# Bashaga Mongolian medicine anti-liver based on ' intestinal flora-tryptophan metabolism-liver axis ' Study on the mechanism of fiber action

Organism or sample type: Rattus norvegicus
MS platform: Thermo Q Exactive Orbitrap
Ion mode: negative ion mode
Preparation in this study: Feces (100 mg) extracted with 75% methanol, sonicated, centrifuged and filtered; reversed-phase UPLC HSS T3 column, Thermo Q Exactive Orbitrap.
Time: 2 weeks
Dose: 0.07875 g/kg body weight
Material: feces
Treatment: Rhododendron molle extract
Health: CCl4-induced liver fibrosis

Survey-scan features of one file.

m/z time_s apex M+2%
797.5559 357 1.2e5 -
449.2259 357 1.1e5 -
193.0862 357 1.0e5 -
102.8270 357 7.0e4 -
519.2272 359 5.6e5 -
221.1541 359 4.9e5 -
447.2282 359 4.1e5 -
473.2307 359 3.6e5 -
542.1612 359 3.4e5 26
550.1112 359 2.5e5 100
569.1799 359 2.3e5 -
552.1884 359 2.3e5 -
513.3428 359 2.1e5 -
361.1634 359 1.8e5 -
525.2441 359 1.7e5 -
436.3053 359 1.7e5 -
515.1420 359 1.7e5 -
525.1708 359 1.6e5 -
536.2189 359 1.5e5 -
875.6032 359 1.4e5 -
603.1875 359 1.4e5 -
525.1333 359 1.4e5 -
578.1819 359 1.4e5 -
279.1600 359 1.4e5 -
523.1363 359 1.3e5 -
543.1939 359 1.2e5 -
517.1388 359 1.2e5 -
542.2343 359 1.1e5 -
527.3042 359 1.0e5 -
119.9457 359 7.9e4 -
251.2014 359 7.7e4 -
539.1952 359 3.6e4 -
463.3429 361 3.8e5 -
554.3485 361 3.5e5 -
587.2149 361 1.4e5 -
512.3224 361 1.1e5 -
455.2806 361 1.1e5 -
178.9769 361 1.1e5 -
475.3435 361 1.0e5 -
534.3064 361 9.5e4 -
576.2032 361 8.0e4 -
193.8148 361 5.8e4 -
426.9676 363 3.2e5 -
208.9358 363 1.9e5 -
542.3167 363 1.7e5 -
443.2468 363 1.6e5 -
559.3059 363 1.1e5 -
531.2986 363 9.3e4 -
235.9256 363 7.0e4 -
206.9721 363 6.8e4 -
259.1913 363 6.5e4 -
181.9164 363 5.4e4 -
462.3208 366 2.1e5 -
638.2183 366 1.3e5 -
643.3231 366 1.3e5 -
460.3148 366 7.1e4 -
359.2259 366 5.5e4 -
213.8825 366 5.0e4 -
514.3454 366 4.6e4 -
239.9032 366 4.4e4 -
287.7908 366 4.0e4 -
215.1646 368 2.4e5 -
570.3048 368 2.2e5 -
209.9484 368 2.1e5 -
361.2055 368 1.9e5 -
465.2973 368 1.9e5 -
501.2861 368 1.6e5 -
518.2761 368 1.3e5 -
181.0708 368 1.0e5 -
401.2807 368 8.8e4 -
325.1656 368 8.5e4 -
346.2140 368 7.3e4 -
419.2914 368 7.0e4 -
205.8390 368 6.6e4 -
535.3277 368 6.5e4 -
353.2332 368 6.3e4 -
425.2005 368 5.9e4 -
202.9408 368 5.4e4 -
319.1914 368 5.1e4 -
191.8543 370 3.6e5 -
476.2633 370 3.6e5 -
449.2436 370 3.2e5 -
145.8611 370 3.2e5 -
537.2157 370 3.0e5 -
185.8648 370 2.2e5 -
139.8716 370 2.0e5 -
357.2645 370 1.7e5 -
377.2004 370 1.5e5 -
448.3147 370 1.5e5 -
505.2650 370 1.4e5 -
545.3139 370 1.3e5 -
137.0232 370 1.0e5 -
569.3124 370 9.9e4 -
549.2885 370 9.8e4 -
565.2826 370 8.9e4 -
451.2407 370 8.2e4 -
511.2727 370 8.0e4 -
502.3529 370 6.6e4 -
541.2112 370 6.6e4 -
483.1782 370 6.5e4 -
207.1384 370 5.7e4 -
201.8472 372 2.6e5 -
622.1888 372 1.2e5 -
496.3355 372 1.1e5 -
401.1999 372 1.1e5 -
198.8524 372 9.3e4 -
533.3485 372 9.2e4 -
178.9480 372 5.0e4 -
391.2139 372 4.3e4 -
134.8740 372 3.5e4 -
293.2120 372 2.9e4 -
345.2103 374 3.0e5 -
176.8252 374 2.7e5 -
671.3487 374 1.4e5 -
589.2304 374 1.3e5 -
538.2347 374 1.2e5 -
423.1867 374 1.2e5 -
573.1961 374 1.2e5 -
483.3111 374 1.2e5 -
529.1470 374 9.9e4 -
760.3239 374 7.2e4 -
264.7667 374 7.1e4 -
136.8710 374 7.0e4 -
518.3192 374 6.7e4 -
138.8589 374 4.3e4 -
505.2389 376 4.5e5 -
865.6180 376 4.4e5 -
475.2473 376 4.0e5 -
534.1920 376 3.9e5 -
837.4959 376 3.6e5 -
527.2600 376 3.2e5 -
552.1268 376 2.9e5 94
544.1768 376 2.7e5 -
867.5297 376 2.4e5 -
863.6020 376 2.3e5 -
626.2179 376 2.2e5 -
483.2774 376 2.0e5 -
877.6180 376 2.0e5 -
851.6387 376 1.9e5 -
517.1563 376 1.8e5 -
481.1813 376 1.8e5 -
508.1999 376 1.8e5 -
873.5457 376 1.6e5 -
821.5336 376 1.6e5 -
841.6174 376 1.6e5 -
158.8456 376 1.6e5 -
539.2165 376 1.6e5 -
527.1490 376 1.6e5 -
883.5005 376 1.6e5 -
598.1914 376 1.5e5 -
391.0793 376 1.4e5 -
843.6311 376 1.4e5 -
544.2505 376 1.2e5 -
836.4872 376 1.2e5 -
519.1530 376 1.2e5 -
573.2512 376 1.1e5 -
532.2133 376 1.0e5 -
506.2674 376 9.6e4 -
525.1522 376 9.5e4 -
558.3641 376 9.0e4 -
537.3796 376 9.0e4 -
563.2677 376 8.9e4 -
499.3257 376 7.5e4 -
450.2467 376 5.4e4 -
543.2340 376 4.6e4 -
399.1840 376 4.0e4 -
848.4114 376 3.8e4 -
553.3745 376 3.0e4 -
487.1737 378 3.5e5 -
417.2282 378 3.3e5 -
287.2227 378 3.2e5 -
516.1496 378 3.0e5 -
492.2350 378 2.1e5 -
567.2634 378 2.0e5 -
403.2487 378 1.8e5 -
559.1967 378 1.7e5 -
518.1465 378 1.4e5 -
243.1961 378 9.4e4 -
489.2156 378 7.4e4 -
879.6332 378 7.1e4 -
476.3088 378 7.0e4 -
554.2052 378 4.1e4 -
549.2526 378 3.6e4 -
571.3293 378 3.2e4 -
455.3165 381 3.5e5 -
309.2070 381 2.9e5 -
481.2937 381 2.1e5 -
480.2233 381 1.5e5 -
159.8776 381 1.3e5 -
405.2306 381 1.0e5 -
555.3323 381 9.1e4 -
467.3016 381 8.7e4 -
211.1332 381 8.2e4 -
556.1210 381 8.2e4 -
351.2176 381 7.1e4 -
142.8674 381 7.0e4 -
349.2020 381 5.8e4 -
301.0331 381 5.5e4 -
341.2332 381 5.2e4 -
295.1747 381 4.5e4 -
507.2958 381 4.4e4 -
175.8274 381 3.7e4 -
427.2099 383 3.7e5 -
537.2890 383 3.5e5 -
551.3045 383 2.1e5 -
431.3166 383 2.0e5 -
471.3442 383 1.3e5 -
175.9678 383 5.3e4 -
480.3782 383 4.5e4 -
657.4573 383 4.1e4 -
443.2797 383 3.8e4 -
495.3107 383 3.5e4 -
390.2733 385 4.3e5 -
420.2503 385 4.3e5 -
512.2989 385 2.8e5 -
521.3484 385 2.3e5 -
407.3276 385 1.8e5 -
389.2006 385 1.7e5 -
485.2915 385 1.6e5 -
457.2574 385 1.5e5 -
462.3308 385 1.0e5 -
333.2070 385 7.8e4 -
507.2777 385 6.0e4 -
226.8690 385 5.9e4 -
550.1113 385 5.6e4 -
433.2955 385 5.6e4 -
175.9586 385 5.3e4 -
554.3183 385 4.4e4 -
202.9408 385 4.4e4 -
521.3120 385 4.3e4 -
441.2856 385 4.1e4 -
570.3279 385 4.1e4 -
368.2807 385 3.9e4 -
488.3095 385 3.9e4 -
374.2448 387 4.4e5 -
124.8900 387 3.8e5 -
339.2538 387 1.5e5 -
643.3233 387 1.3e5 -
343.2851 387 1.3e5 -
977.5943 387 1.0e5 -
525.3093 387 8.8e4 -
120.8976 387 8.6e4 -
565.2833 387 6.0e4 -
404.2480 387 4.3e4 -
541.3744 387 4.3e4 -
146.0236 387 4.0e4 -
552.1079 387 4.0e4 -
279.7966 387 3.5e4 -
453.2316 389 2.8e5 -
265.2173 389 1.4e5 -
242.0277 389 1.2e5 -
149.9120 389 9.8e4 -
286.0721 389 8.5e4 -
271.1916 389 7.8e4 -
618.3036 389 7.5e4 -
466.3253 389 6.6e4 -
258.9157 389 5.5e4 -
144.8645 389 4.8e4 -
421.2955 389 3.5e4 -
283.1914 391 1.7e5 -
388.3069 391 1.7e5 -
531.3320 391 1.2e5 -
659.3176 391 9.5e4 -
164.9263 391 7.9e4 -
506.2495 391 6.6e4 -
489.3583 391 6.4e4 -
203.8442 391 5.0e4 -
176.8360 391 3.4e4 -
275.9060 391 2.8e4 -
475.3435 393 3.6e5 -
287.1650 393 2.9e5 -
457.2972 393 2.0e5 -
430.0405 393 1.8e5 -
249.1131 393 1.0e5 -
417.3012 393 8.2e4 -
205.8391 393 7.7e4 -
496.4116 393 7.7e4 -
215.8799 393 6.8e4 -
469.3163 393 6.0e4 -
259.8161 393 5.9e4 -
383.1898 393 5.7e4 -
978.5970 393 5.2e4 -
591.2923 393 5.0e4 -
181.9166 393 5.0e4 -
375.2201 393 4.9e4 -
507.3687 393 3.6e4 -
178.8331 393 3.4e4 -
161.8414 393 3.0e4 -
387.2541 396 3.4e5 -
433.2594 396 1.9e5 -
255.8219 396 1.9e5 -
257.8190 396 1.8e5 -
219.8449 396 1.6e5 -
361.2416 396 1.5e5 -
154.0625 396 1.5e5 -
496.3026 396 7.1e4 -
210.9492 396 6.6e4 -
304.9142 396 6.3e4 -
223.1699 396 5.0e4 -
482.2969 396 3.9e4 -
525.2881 396 3.8e4 -
273.2071 396 3.6e4 -
229.9155 396 3.1e4 -
445.2959 398 5.2e5 -
245.8945 398 3.2e5 -
417.2646 398 9.8e4 -
350.2364 398 6.2e4 -
389.3104 398 4.1e4 -
510.3255 398 4.0e4 -
447.2754 398 3.8e4 -
363.2542 398 3.7e4 -
215.8680 398 3.6e4 -
535.3062 398 3.2e4 -
217.8650 398 3.1e4 -
433.3322 400 3.7e5 -
381.2320 400 2.7e5 -
295.1549 400 2.2e5 -
623.3255 400 1.5e5 -
504.3691 400 1.3e5 -
408.2519 400 9.6e4 -
235.9257 400 7.6e4 -
405.2314 400 7.0e4 -
511.3637 400 6.5e4 -
638.3898 400 5.8e4 -
419.2439 400 5.6e4 -
362.8752 400 5.1e4 -
533.3479 400 4.4e4 -
511.3053 400 3.9e4 -
105.9591 400 3.4e4 -
207.1020 400 2.8e4 -
621.4003 402 3.3e5 -
618.1734 402 3.1e5 93
359.2802 402 2.3e5 -
610.2227 402 1.2e5 -
637.2424 402 9.6e4 -
331.1916 402 7.3e4 -
593.1958 402 7.1e4 -
192.9581 402 7.1e4 -
427.2423 402 5.9e4 -
801.3750 402 5.2e4 -
519.2269 402 5.0e4 -
593.2335 402 4.8e4 -
188.9323 402 4.4e4 -
403.2488 404 3.0e5 -
484.3016 404 2.6e5 -
102.9474 404 2.2e5 -
215.1647 404 1.7e5 -
377.2097 404 1.4e5 -
341.2697 404 1.0e5 -
241.2160 404 9.0e4 -
335.1895 404 4.3e4 -
506.2497 406 4.8e5 -
309.2071 406 3.0e5 -
477.3586 406 2.8e5 -
287.2228 406 2.7e5 -
538.1873 406 2.7e5 -
917.6865 406 2.4e5 -
345.2103 406 2.3e5 -
523.2402 406 2.0e5 25
877.5307 406 1.3e5 -
489.1944 406 1.3e5 -
542.3114 406 1.3e5 -
555.3314 406 9.1e4 -
425.2459 406 8.6e4 -
533.2576 406 8.2e4 -
199.8861 406 7.8e4 -
594.3100 406 7.5e4 -
522.2235 406 7.0e4 -
337.2386 406 6.2e4 -
176.0344 406 5.0e4 -
111.9112 406 4.2e4 -
450.2625 409 5.3e5 -
435.2750 409 5.0e5 -
603.2620 409 3.9e5 -
469.2956 409 3.8e5 -
847.6083 409 3.0e5 -
587.2898 409 2.8e5 -
383.3279 409 2.4e5 -
538.3136 409 2.2e5 -
501.2890 409 2.0e5 -
582.1966 409 1.2e5 -
557.2565 409 1.2e5 -
593.3063 409 1.2e5 -
191.1069 409 8.5e4 -
395.2107 409 8.4e4 -
480.3412 409 8.3e4 -
523.3269 409 7.7e4 -
307.1916 409 6.8e4 -
285.2071 409 5.7e4 -
208.0769 409 5.6e4 -
539.2994 411 2.4e5 53
620.2511 411 2.1e5 -
266.1033 411 1.9e5 -
584.3206 411 1.6e5 -
449.2911 411 1.0e5 -
455.2467 411 9.7e4 -
508.3360 411 8.6e4 -
190.8577 411 5.6e4 -
155.8960 411 5.4e4 -
529.3171 411 4.0e4 -
